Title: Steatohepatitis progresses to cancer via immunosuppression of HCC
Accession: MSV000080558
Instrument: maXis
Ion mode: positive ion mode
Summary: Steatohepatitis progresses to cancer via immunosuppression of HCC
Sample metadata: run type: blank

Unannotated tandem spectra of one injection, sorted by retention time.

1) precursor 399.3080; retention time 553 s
{"peak_mz": [399.310, 311.295, 397.182, 397.281, 219.131, 355.837, 397.266, 191.041, 270.960, 367.277, 394.101, 135.000, 377.856, 388.787, 383.152, 240.899, 324.319, 321.089, 331.303, 332.412, 146.973, 315.302, 224.869, 297.293, 313.087, 321.208, 347.984, 191.186], "RelativeIntensity": [999, 51, 25, 25, 25, 23, 23, 21, 21, 21, 21, 20, 20, 20, 19, 17, 17, 16, 16, 16, 16, 16, 15, 15, 15, 15, 15, 14]}

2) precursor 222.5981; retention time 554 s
{"peak_mz": [171.014, 211.090, 97.969, 210.091, 172.012, 214.145, 169.043, 159.968, 141.959, 182.956, 182.985, 153.010, 182.052, 163.118, 178.969, 91.048, 141.922, 211.053, 178.050, 139.925, 143.997, 177.981, 180.957, 210.956, 130.001, 134.991, 180.076, 199.985], "RelativeIntensity": [999, 901, 853, 853, 560, 560, 548, 500, 475, 475, 475, 439, 439, 426, 426, 402, 402, 402, 390, 366, 329, 329, 329, 329, 317, 317, 317, 305]}

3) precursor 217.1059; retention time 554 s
{"peak_mz": [217.104, 174.956, 151.935, 131.001, 133.925, 202.095, 188.997, 148.033, 183.970, 148.936, 172.979, 175.021, 152.984, 115.962, 192.977, 199.002, 212.973, 149.014, 194.920, 131.978], "RelativeIntensity": [999, 198, 115, 78, 76, 72, 65, 42, 42, 41, 41, 41, 39, 37, 37, 37, 37, 35, 31, 26]}

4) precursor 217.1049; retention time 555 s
{"peak_mz": [217.105, 133.927, 151.937, 140.997, 195.020, 212.931, 181.160, 191.997, 182.988, 174.952, 192.970, 192.994, 82.942, 151.914, 177.009, 99.042, 107.981], "RelativeIntensity": [999, 178, 144, 59, 59, 58, 50, 48, 46, 44, 44, 44, 42, 40, 36, 29, 21]}

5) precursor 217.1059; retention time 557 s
{"peak_mz": [217.105, 133.925, 151.942, 182.094, 204.116, 195.018, 159.011, 169.948, 80.945, 155.084, 174.907, 177.010, 116.106, 179.004, 215.087, 117.974, 170.116, 200.950, 164.919, 194.004, 90.977, 167.027, 141.964, 155.109, 174.951, 176.916, 192.965, 90.948], "RelativeIntensity": [999, 125, 116, 90, 76, 74, 65, 65, 61, 59, 59, 59, 55, 51, 51, 49, 49, 49, 47, 47, 43, 43, 41, 41, 39, 39, 35, 33]}

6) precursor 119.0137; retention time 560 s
{"peak_mz": [108.009, 96.020, 100.037, 119.014, 111.968], "RelativeIntensity": [999, 911, 882, 882, 794]}

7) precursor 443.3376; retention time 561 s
{"peak_mz": [443.336, 173.072, 270.990, 356.084, 340.923, 426.323, 441.309, 422.303, 239.243, 298.874, 79.021, 175.031, 184.079, 347.318, 113.094, 435.707, 151.099, 224.966, 421.803, 296.918, 387.207, 441.374, 216.062, 218.928, 234.160, 341.233, 361.138, 266.045], "RelativeIntensity": [999, 63, 63, 58, 52, 52, 51, 49, 47, 47, 44, 44, 44, 44, 41, 41, 40, 40, 40, 38, 38, 38, 36, 36, 36, 36, 36, 35]}

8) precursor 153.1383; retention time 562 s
{"peak_mz": [153.138, 133.923, 108.961, 107.957, 80.993, 109.958, 127.974, 131.027, 127.996, 98.947, 125.971, 105.962], "RelativeIntensity": [999, 166, 159, 137, 115, 101, 101, 101, 90, 83, 65, 58]}

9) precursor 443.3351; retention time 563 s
{"peak_mz": [443.335, 274.084, 147.966, 216.184, 312.094, 90.972, 125.019, 111.116, 135.042, 353.056, 384.889, 244.068, 206.970, 209.799, 338.409, 407.194, 143.915, 232.974, 386.891, 210.036, 327.278, 401.002, 187.146, 220.949, 231.005, 245.024, 363.250, 400.925], "RelativeIntensity": [999, 29, 27, 27, 27, 26, 26, 25, 25, 25, 25, 24, 23, 23, 23, 23, 22, 22, 22, 21, 21, 21, 20, 20, 20, 20, 20, 20]}

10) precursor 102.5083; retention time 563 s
{"peak_mz": [88.022, 90.999, 100.005, 79.019, 97.026, 81.988, 91.996, 100.030, 97.053], "RelativeIntensity": [999, 541, 351, 290, 160, 95, 95, 88, 46]}

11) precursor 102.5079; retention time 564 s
{"peak_mz": [88.023, 97.027, 100.005, 79.017, 90.998, 88.000, 82.000, 100.032], "RelativeIntensity": [999, 549, 382, 279, 174, 105, 90, 74]}

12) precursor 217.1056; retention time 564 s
{"peak_mz": [217.105, 86.025, 151.940, 133.925, 174.959, 172.001, 199.051, 156.937, 172.985, 176.966, 194.126, 168.997, 196.009, 148.005, 192.994, 153.941, 190.970, 93.901, 131.001, 123.080, 135.928, 195.120, 128.927, 191.120, 135.885, 139.958, 173.982, 132.968], "RelativeIntensity": [999, 110, 82, 78, 78, 73, 71, 69, 69, 69, 69, 66, 59, 57, 57, 55, 55, 50, 50, 48, 48, 48, 43, 39, 37, 32, 32, 30]}

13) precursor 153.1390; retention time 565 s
{"peak_mz": [153.138, 107.959, 108.960, 113.964, 146.974, 131.971, 134.950, 128.069, 133.924, 109.960, 132.974], "RelativeIntensity": [999, 137, 102, 79, 76, 61, 61, 55, 55, 53, 47]}

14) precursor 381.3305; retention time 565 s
{"peak_mz": [381.330, 147.041, 127.030, 192.920, 365.297, 379.163, 97.101, 376.764, 341.242, 140.066, 379.278, 290.874, 343.158, 129.048, 174.903, 206.960, 312.272, 356.201, 118.944, 237.102, 251.048, 348.294, 204.931, 333.164, 145.041, 241.844, 356.152, 197.081], "RelativeIntensity": [999, 54, 44, 42, 42, 36, 34, 34, 32, 31, 31, 27, 26, 25, 25, 25, 25, 25, 25, 25, 25, 25, 24, 23, 22, 22, 22, 21]}

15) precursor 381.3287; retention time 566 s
{"peak_mz": [381.331, 363.318, 145.042, 367.771, 377.835, 334.901, 379.158, 261.054, 143.081, 161.136, 300.143, 362.203, 357.203, 365.276, 127.030, 137.133, 356.964, 326.090, 179.097, 216.993, 241.808, 357.231, 138.880, 250.079, 341.737, 177.979, 191.015, 179.040], "RelativeIntensity": [999, 88, 75, 67, 60, 59, 47, 43, 42, 38, 38, 38, 37, 37, 35, 35, 35, 34, 33, 33, 33, 33, 31, 31, 31, 30, 30, 29]}

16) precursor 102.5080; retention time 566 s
{"peak_mz": [88.020, 97.028, 100.006, 79.016, 90.998, 87.995, 99.006, 80.994, 79.003, 88.105, 91.022, 88.088, 90.026], "RelativeIntensity": [999, 432, 432, 176, 156, 112, 94, 91, 76, 73, 65, 59, 41]}

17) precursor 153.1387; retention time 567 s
{"peak_mz": [153.137, 109.959, 98.006, 150.985, 107.957, 76.925, 143.979, 108.962, 108.979], "RelativeIntensity": [999, 285, 126, 122, 96, 85, 85, 70, 63]}

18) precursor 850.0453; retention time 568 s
{"peak_mz": [808.002, 850.036, 809.007, 676.000, 830.552, 782.367, 523.943, 439.141, 299.257, 655.968, 352.988, 367.261, 553.043, 705.980, 339.295, 357.948, 513.665, 525.175, 806.520, 330.805, 808.958, 443.880, 454.252, 507.067, 652.922, 171.999, 197.129, 266.915], "RelativeIntensity": [999, 281, 173, 103, 85, 83, 81, 79, 76, 76, 74, 74, 72, 65, 63, 63, 63, 63, 63, 61, 61, 58, 58, 58, 58, 56, 56, 56]}

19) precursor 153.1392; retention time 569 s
{"peak_mz": [153.138, 107.956, 109.955, 142.967, 113.960, 108.961, 125.969, 109.926, 133.925, 129.972, 134.955], "RelativeIntensity": [999, 192, 133, 113, 110, 106, 66, 62, 49, 44, 29]}

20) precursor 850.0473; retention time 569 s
{"peak_mz": [808.002, 808.995, 850.049, 675.980, 655.974, 269.290, 563.979, 567.799, 543.967, 349.035, 633.705, 647.961, 661.732, 423.804, 519.187, 583.389, 603.386, 520.970, 814.734, 724.243, 807.837, 826.832, 298.248, 485.228, 809.894, 161.020, 205.095, 211.070], "RelativeIntensity": [999, 316, 231, 154, 96, 83, 77, 77, 75, 71, 69, 66, 60, 56, 56, 56, 56, 54, 54, 52, 52, 52, 50, 50, 50, 48, 48, 48]}

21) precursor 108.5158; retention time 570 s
{"peak_mz": [87.002, 96.008, 86.006, 95.010, 90.900, 77.996, 98.949, 98.012, 99.946], "RelativeIntensity": [999, 624, 270, 162, 99, 77, 77, 68, 60]}

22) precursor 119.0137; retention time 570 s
{"peak_mz": [108.912, 119.014, 77.932, 98.948, 107.020, 114.978, 98.871], "RelativeIntensity": [999, 728, 576, 559, 339, 322, 220]}

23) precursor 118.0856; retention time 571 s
{"peak_mz": [118.085, 107.019, 88.004, 98.989, 108.010, 100.075], "RelativeIntensity": [999, 55, 50, 50, 44, 37]}

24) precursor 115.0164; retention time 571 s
{"peak_mz": [90.947, 91.000, 100.942, 91.998, 100.007, 108.958, 101.005, 104.006, 81.995, 113.035, 82.991, 91.096, 102.946, 99.985, 115.013, 93.956], "RelativeIntensity": [999, 999, 798, 298, 198, 195, 168, 144, 141, 127, 104, 101, 94, 84, 70, 64]}

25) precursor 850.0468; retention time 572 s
{"peak_mz": [808.005, 850.051, 543.963, 675.982, 809.007, 693.995, 371.229, 810.019, 660.909, 846.698, 390.782, 295.151, 315.304, 319.938, 749.343, 287.001, 418.214, 514.736, 525.271, 129.069, 184.070, 848.283, 155.979, 383.320, 754.162, 153.057, 472.935, 584.980], "RelativeIntensity": [999, 527, 166, 159, 154, 121, 98, 96, 88, 88, 83, 81, 81, 81, 78, 76, 76, 76, 76, 73, 73, 73, 71, 71, 71, 66, 66, 66]}

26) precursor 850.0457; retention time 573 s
{"peak_mz": [807.997, 809.000, 850.047, 248.912, 661.610, 675.980, 811.011, 419.199, 545.997, 563.970, 550.880, 755.036, 547.770, 780.660, 583.950, 692.622, 752.441, 778.715, 206.002, 226.993, 448.241, 490.271, 129.101, 383.162, 663.380, 848.073, 299.135, 330.964], "RelativeIntensity": [999, 305, 125, 96, 88, 79, 63, 57, 53, 51, 50, 50, 46, 45, 43, 43, 43, 43, 40, 40, 40, 40, 39, 39, 39, 39, 37, 37]}

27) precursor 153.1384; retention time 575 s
{"peak_mz": [153.138, 109.957, 131.976, 126.977, 126.069, 84.936, 143.962, 136.949, 107.959, 147.968, 118.906], "RelativeIntensity": [999, 174, 159, 104, 96, 74, 74, 67, 59, 59, 41]}

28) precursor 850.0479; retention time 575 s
{"peak_mz": [808.001, 850.054, 809.007, 675.994, 676.983, 543.967, 788.042, 768.325, 492.043, 782.501, 810.018, 129.102, 662.056, 445.022, 556.958, 228.132, 246.924, 379.281, 472.736, 579.165, 255.051, 462.038, 563.980, 247.937, 644.856, 847.550, 213.110, 766.275], "RelativeIntensity": [999, 501, 127, 109, 89, 79, 74, 68, 62, 57, 57, 55, 55, 52, 52, 50, 50, 50, 50, 50, 48, 48, 48, 47, 47, 47, 45, 45]}

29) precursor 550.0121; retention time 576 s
{"peak_mz": [526.997, 529.424, 461.766, 123.954, 527.502, 135.128, 475.347, 121.962, 528.488, 224.841, 451.961, 392.856, 132.992, 405.078, 423.025, 436.176, 530.176, 532.391, 147.004, 291.913, 293.895, 327.266, 369.956, 143.005, 149.063, 197.172, 476.346, 235.933], "RelativeIntensity": [999, 278, 193, 178, 164, 146, 132, 118, 118, 114, 114, 111, 107, 107, 107, 107, 107, 103, 100, 100, 100, 96, 96, 93, 93, 93, 93, 89]}

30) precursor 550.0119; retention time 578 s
{"peak_mz": [526.993, 538.500, 527.492, 537.007, 547.375, 467.506, 526.935, 164.939, 217.099, 483.680, 511.239, 538.008, 312.264, 430.875, 400.378, 447.021, 485.813, 115.960, 341.295, 359.844, 473.000, 308.183, 352.932, 391.891, 408.885, 425.519, 528.197, 540.488], "RelativeIntensity": [999, 300, 283, 146, 132, 103, 103, 97, 89, 89, 86, 86, 84, 81, 78, 78, 78, 76, 76, 76, 76, 73, 73, 73, 73, 73, 73, 73]}

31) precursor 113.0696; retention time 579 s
{"peak_mz": [110.015, 90.999, 98.009, 100.941, 107.009, 106.964, 90.941, 103.005, 113.069, 101.011, 91.949, 88.951, 81.992, 99.009, 108.958], "RelativeIntensity": [999, 850, 769, 723, 539, 528, 494, 459, 448, 321, 299, 287, 276, 276, 276]}

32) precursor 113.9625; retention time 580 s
{"peak_mz": [113.962, 90.946, 91.000, 103.009, 108.957, 92.001, 100.943, 81.993, 100.002, 108.008, 92.098, 97.971, 101.002, 83.057, 91.947, 110.918], "RelativeIntensity": [999, 341, 273, 132, 96, 54, 53, 48, 40, 27, 25, 24, 24, 21, 15, 14]}

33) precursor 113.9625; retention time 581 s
{"peak_mz": [113.962, 91.001, 103.010, 100.943, 99.005, 100.005, 90.945, 91.998, 99.986, 81.992, 108.955, 104.970], "RelativeIntensity": [999, 385, 260, 169, 129, 123, 117, 71, 60, 58, 44, 25]}

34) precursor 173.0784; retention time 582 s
{"peak_mz": [173.079, 149.939, 131.931, 167.953, 133.925, 130.062, 151.071, 153.960, 128.987, 150.952, 149.988, 108.913, 155.975, 169.990, 109.957, 169.951, 133.005, 151.938, 148.970, 132.056, 132.080], "RelativeIntensity": [999, 333, 209, 56, 51, 45, 32, 31, 28, 25, 21, 20, 20, 20, 20, 20, 18, 18, 13, 12, 11]}

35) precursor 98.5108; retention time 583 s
{"peak_mz": [87.002, 96.008, 97.007, 77.997, 86.005, 95.009, 86.118, 82.995], "RelativeIntensity": [999, 859, 102, 73, 70, 38, 36, 32]}

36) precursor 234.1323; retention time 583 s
{"peak_mz": [188.002, 164.986, 146.970, 113.963, 192.945, 189.002, 85.099, 191.962, 125.131, 127.145, 193.943, 211.987, 189.996, 81.068, 130.991, 151.951, 182.984, 95.014, 174.055, 186.987, 192.980, 210.956, 133.962, 150.997, 212.955, 188.090, 207.025, 156.185], "RelativeIntensity": [999, 351, 132, 130, 130, 128, 115, 104, 68, 68, 68, 68, 64, 60, 57, 57, 57, 53, 53, 53, 51, 51, 49, 49, 49, 47, 47, 45]}

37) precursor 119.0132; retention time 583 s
{"peak_mz": [98.946, 119.012, 95.012, 112.980, 111.968, 105.961, 113.959], "RelativeIntensity": [999, 705, 647, 529, 490, 392, 333]}

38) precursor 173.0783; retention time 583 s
{"peak_mz": [173.078, 149.939, 131.929, 167.949, 151.935, 109.958, 82.977, 90.906, 148.950, 132.929, 130.059, 130.936, 133.924, 150.977, 132.006, 137.960, 155.967, 156.973, 167.981], "RelativeIntensity": [999, 256, 132, 104, 50, 38, 30, 30, 30, 29, 24, 21, 21, 21, 18, 18, 17, 13, 13]}

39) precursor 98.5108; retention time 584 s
{"peak_mz": [87.003, 96.008, 86.006, 77.004, 82.996, 90.945, 96.124, 93.004, 87.081], "RelativeIntensity": [999, 647, 126, 56, 49, 49, 42, 38, 34]}

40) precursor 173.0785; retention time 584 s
{"peak_mz": [173.078, 149.941, 131.927, 167.950, 155.976, 131.967, 132.966, 108.915, 90.905, 151.940, 92.897, 130.962, 128.961, 149.974, 150.018, 126.971, 168.948, 151.917, 153.947, 167.924, 147.093, 111.987, 156.968, 137.970, 132.009], "RelativeIntensity": [999, 226, 149, 51, 47, 47, 37, 32, 28, 28, 27, 26, 25, 25, 25, 24, 23, 21, 21, 21, 20, 18, 18, 18, 15]}

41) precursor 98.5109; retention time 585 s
{"peak_mz": [87.003, 96.009, 77.995, 86.003, 95.010, 88.003, 90.945, 81.934], "RelativeIntensity": [999, 747, 196, 139, 122, 59, 35, 32]}

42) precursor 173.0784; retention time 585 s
{"peak_mz": [173.077, 149.940, 131.929, 150.017, 133.929, 150.936, 109.959, 137.965, 159.005, 131.854, 153.947, 167.956, 122.018, 169.946, 86.937, 108.911, 126.085, 142.954, 126.923, 110.960, 150.961, 151.937, 130.054], "RelativeIntensity": [999, 356, 227, 82, 63, 36, 34, 31, 29, 28, 28, 28, 26, 26, 25, 25, 24, 23, 22, 18, 17, 17, 11]}

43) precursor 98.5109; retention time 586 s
{"peak_mz": [87.002, 96.008, 77.998, 87.114, 86.006, 76.999], "RelativeIntensity": [999, 744, 52, 33, 32, 30]}

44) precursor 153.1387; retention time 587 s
{"peak_mz": [153.137, 107.958, 108.963, 109.959, 125.967, 84.933, 125.107, 94.901, 125.942, 134.953, 135.921, 148.974, 129.024, 130.016, 128.930], "RelativeIntensity": [999, 237, 160, 138, 89, 83, 74, 68, 68, 68, 58, 58, 49, 40, 37]}

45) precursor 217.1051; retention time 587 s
{"peak_mz": [217.105, 151.934, 157.125, 135.923, 190.985, 163.042, 176.988, 202.116, 169.951, 151.074, 128.962, 158.931, 161.887, 166.945, 133.932, 177.016, 214.994, 149.009, 150.986, 194.959, 192.965, 192.985, 92.901, 176.105, 208.966, 174.956], "RelativeIntensity": [999, 121, 99, 75, 64, 54, 54, 54, 49, 43, 41, 41, 41, 41, 40, 38, 38, 37, 37, 35, 34, 30, 27, 27, 27, 26]}

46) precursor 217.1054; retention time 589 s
{"peak_mz": [217.106, 151.940, 133.925, 174.956, 153.935, 204.162, 177.016, 194.924, 90.943, 193.964, 212.936, 212.952, 132.958, 198.898, 207.979, 176.976, 200.068, 135.925, 205.980, 192.962, 203.901], "RelativeIntensity": [999, 186, 131, 114, 56, 51, 49, 46, 45, 45, 45, 45, 42, 37, 37, 34, 34, 31, 28, 27, 18]}

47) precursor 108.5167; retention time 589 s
{"peak_mz": [87.002, 86.004, 96.010, 77.997, 87.111, 105.009, 87.019, 90.899, 80.937, 89.963], "RelativeIntensity": [999, 784, 448, 380, 234, 171, 132, 102, 93, 83]}

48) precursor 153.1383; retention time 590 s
{"peak_mz": [153.140, 107.958, 109.956, 133.926, 92.899, 95.050, 116.973, 113.962, 136.050, 108.964, 109.917, 127.973, 128.947], "RelativeIntensity": [999, 325, 214, 87, 73, 73, 73, 68, 68, 62, 57, 43, 32]}

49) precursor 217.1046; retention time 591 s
{"peak_mz": [217.104, 133.923, 151.937, 209.983, 158.043, 177.017, 163.999, 174.954, 191.131, 132.968, 174.995, 125.952, 161.885, 193.999, 169.948, 142.052, 175.016, 98.972], "RelativeIntensity": [999, 164, 102, 66, 63, 59, 54, 52, 46, 45, 45, 39, 39, 34, 30, 29, 27, 25]}

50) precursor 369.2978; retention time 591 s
{"peak_mz": [369.297, 348.141, 324.271, 261.134, 123.037, 132.965, 324.865, 268.264, 113.957, 117.987, 158.986, 286.047, 367.224, 147.002, 327.261, 153.135, 170.941, 175.038, 232.064, 193.194, 292.837, 324.318, 198.855, 216.832, 300.935, 176.988, 193.086, 214.902], "RelativeIntensity": [999, 83, 67, 61, 57, 54, 50, 48, 46, 46, 46, 46, 46, 44, 44, 42, 42, 42, 42, 40, 40, 40, 38, 38, 38, 36, 36, 36]}

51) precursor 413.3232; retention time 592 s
{"peak_mz": [413.323, 357.886, 245.055, 394.342, 197.131, 83.047, 374.169, 346.887, 305.221, 301.136, 367.062, 317.149, 308.135, 158.931, 168.033, 203.885, 240.167, 278.888, 158.963, 231.949, 365.926, 369.768, 237.005, 240.919, 386.766, 162.974, 182.990, 326.909], "RelativeIntensity": [999, 90, 86, 81, 78, 71, 71, 69, 67, 59, 59, 55, 52, 50, 50, 50, 50, 50, 48, 45, 45, 45, 43, 43, 43, 40, 40, 40]}
